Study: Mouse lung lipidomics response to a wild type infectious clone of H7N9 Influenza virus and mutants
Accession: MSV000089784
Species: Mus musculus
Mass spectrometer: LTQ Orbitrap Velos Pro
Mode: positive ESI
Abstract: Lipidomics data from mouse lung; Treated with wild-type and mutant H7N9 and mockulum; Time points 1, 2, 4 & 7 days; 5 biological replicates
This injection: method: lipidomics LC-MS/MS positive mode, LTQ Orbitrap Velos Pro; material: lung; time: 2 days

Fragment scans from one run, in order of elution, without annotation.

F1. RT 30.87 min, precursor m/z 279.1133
222.9937[100];
204.9697[68];
215.1088[31];
261.1317[24];
148.9298[17];
187.0674[11];
221.0496[4]

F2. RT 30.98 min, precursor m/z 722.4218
100.1118[100];
101.1151[30];
184.0726[24];
623.3092[6]

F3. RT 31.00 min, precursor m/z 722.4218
623.4237[100];
704.4010[48];
705.5182[41];
622.4215[21];
183.9667[19];
621.4430[18];
659.8245[16];
607.7718[16];
537.5139[16];
677.6437[15]

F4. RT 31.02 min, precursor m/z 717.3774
619.5715[100];
699.6702[25];
700.6519[14];
576.6864[12];
657.5146[11];
659.4893[7];
654.3868[7];
658.5981[7];
429.3923[6];
184.0575[6]

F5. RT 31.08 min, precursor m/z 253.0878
235.1442[100];
210.9810[60];
194.9648[40];
217.0866[19];
207.0916[11];
197.0579[7];
225.1715[6];
192.9367[6];
168.9696[5];
209.1632[5]

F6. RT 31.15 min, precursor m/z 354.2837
103.0316[100];
175.0118[73];
337.2065[35];
267.0146[8];
336.3842[7];
309.1706[4]

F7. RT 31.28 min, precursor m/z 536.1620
299.0604[100];
281.0499[78];
149.0441[71];
344.9748[36];
415.0346[19];
167.0546[17];
359.0270[14];
221.0834[12];
225.0419[9];
326.9639[9]

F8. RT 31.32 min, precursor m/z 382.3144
103.0297[100];
175.1077[60];
364.3503[45];
337.3442[33];
365.3116[15];
346.2810[7];
327.0402[5];
324.7376[5]

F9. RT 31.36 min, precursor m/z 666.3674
621.3079[100];
509.1829[41];
565.2456[13];
335.1756[10];
279.1133[10];
453.1207[8];
271.2045[7];
433.1521[6]

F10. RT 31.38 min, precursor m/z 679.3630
661.5226[100];
184.0731[28];
662.5720[24];
660.7023[23];
621.4911[17];
619.3632[17];
581.4171[15];
623.4139[11];
514.9935[10];
642.5938[10]

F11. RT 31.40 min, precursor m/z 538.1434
301.0573[100];
299.0607[98];
149.0442[97];
419.8511[88];
104.1066[75];
283.0469[64];
281.0500[59];
346.9724[51];
300.0607[47];
184.0725[39]

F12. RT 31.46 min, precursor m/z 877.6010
219.1733[100];
336.1903[60];
364.1852[27];
554.3569[13];
163.1109[10];
470.2268[8];
498.2955[6];
660.3968[5];
396.2123[5];
442.2330[4]
